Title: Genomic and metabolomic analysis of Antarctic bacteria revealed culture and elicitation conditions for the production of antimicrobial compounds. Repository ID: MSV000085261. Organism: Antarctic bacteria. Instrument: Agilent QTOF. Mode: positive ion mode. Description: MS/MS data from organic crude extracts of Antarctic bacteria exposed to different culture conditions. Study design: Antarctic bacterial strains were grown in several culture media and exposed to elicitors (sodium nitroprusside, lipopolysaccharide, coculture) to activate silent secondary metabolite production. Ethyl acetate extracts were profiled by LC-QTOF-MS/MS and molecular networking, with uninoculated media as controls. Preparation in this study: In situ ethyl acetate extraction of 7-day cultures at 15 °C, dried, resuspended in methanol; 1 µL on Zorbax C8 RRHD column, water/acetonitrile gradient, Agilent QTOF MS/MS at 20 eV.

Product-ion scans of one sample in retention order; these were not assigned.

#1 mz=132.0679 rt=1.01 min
peaks = [(51.0085,100),(63.0056,14),(61.9965,11),(49.9998,10),(77.0174,9),(52.0032,8),(75.9957,7),(74.9866,7),(52.0131,6)]

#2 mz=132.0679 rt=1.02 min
peaks = [(51.0090,100),(50.0014,30),(52.0117,20),(77.0190,11),(63.9989,9),(54.0173,8),(75.0010,5),(63.0048,5),(76.0020,4)]

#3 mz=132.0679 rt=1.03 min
peaks = [(51.0089,100),(50.0015,36),(52.0137,27),(61.9988,12),(77.0184,11),(63.9990,7),(75.0005,6),(63.0043,4)]

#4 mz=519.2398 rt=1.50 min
peaks = [(103.0527,100),(130.0613,76),(99.0059,73),(197.0683,64),(146.0243,61),(283.0555,60),(114.9972,53),(145.0312,53),(257.0925,52),(69.0304,52)]

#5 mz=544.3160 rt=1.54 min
peaks = [(412.1885,100),(426.2011,39),(413.1898,28),(510.2693,27),(330.1441,23),(443.2291,22),(344.1611,20),(316.1307,18),(429.2158,17),(384.1954,15)]

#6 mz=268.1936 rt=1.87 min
peaks = [(167.0536,100),(168.0614,62),(77.0296,49),(91.0431,46),(118.0508,45),(66.0379,34),(107.0472,29),(65.0310,26),(117.0450,24),(106.0519,22)]

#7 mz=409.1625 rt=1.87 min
peaks = [(104.0360,100),(55.0495,61),(81.0424,49),(210.0977,43),(259.0577,40),(51.0186,23),(282.0888,11),(335.0681,9),(61.0302,8)]

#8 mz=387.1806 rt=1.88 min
peaks = [(105.0572,100),(77.0293,62),(79.0445,58),(103.0424,28),(51.0165,9),(91.0425,8),(106.0608,8),(78.0313,7),(104.0477,6),(65.0315,5)]

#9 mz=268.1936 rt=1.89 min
peaks = [(168.0603,100),(167.0562,79),(80.0401,67),(118.0527,64),(91.0443,61),(77.0310,50),(65.0328,39),(166.0466,29),(92.0407,24),(155.0644,23)]

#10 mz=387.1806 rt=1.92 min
peaks = [(105.0575,100),(77.0291,55),(79.0450,48),(103.0412,30),(91.0427,11),(106.0602,10),(51.0168,8),(104.0433,8),(78.0340,5),(65.0315,5)]

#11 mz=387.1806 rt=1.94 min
peaks = [(105.0582,100),(77.0302,59),(79.0446,38),(103.0419,24),(51.0169,9),(106.0614,8),(91.0440,8),(69.0248,6),(53.0322,5),(78.0329,5)]

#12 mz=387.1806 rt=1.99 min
peaks = [(105.0870,100),(79.0681,52),(77.0516,52),(103.0712,24),(91.0692,7),(166.0934,7),(51.0310,6),(78.0548,6),(106.0911,5),(88.0357,4)]

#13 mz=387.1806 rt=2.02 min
peaks = [(105.0583,100),(79.0459,65),(77.0298,65),(103.0426,31),(106.0632,9),(78.0325,9),(104.0476,7),(65.0305,6),(51.0172,5),(91.0434,4)]

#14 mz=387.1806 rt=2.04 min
peaks = [(105.0578,100),(77.0295,79),(79.0443,57),(103.0424,26),(106.0593,13),(91.0457,10),(104.0436,7),(51.0180,6),(80.0466,6)]

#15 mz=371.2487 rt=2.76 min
peaks = [(339.1873,100),(340.1844,41),(182.0939,26),(157.0880,21),(184.1098,14),(325.1721,14),(158.0931,10),(156.0757,7),(326.1678,7),(183.1034,7)]

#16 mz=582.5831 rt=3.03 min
peaks = [(57.0799,100),(88.0916,45),(70.0783,40),(71.0981,20),(55.0641,16),(106.1045,12),(58.0828,12),(85.1177,9),(311.3530,9),(97.1181,9)]

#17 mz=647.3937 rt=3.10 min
peaks = [(77.0361,100),(69.0333,53),(70.0360,35),(143.0806,26),(93.0777,25),(330.1753,23),(417.2248,23),(105.0709,8),(147.0914,5)]
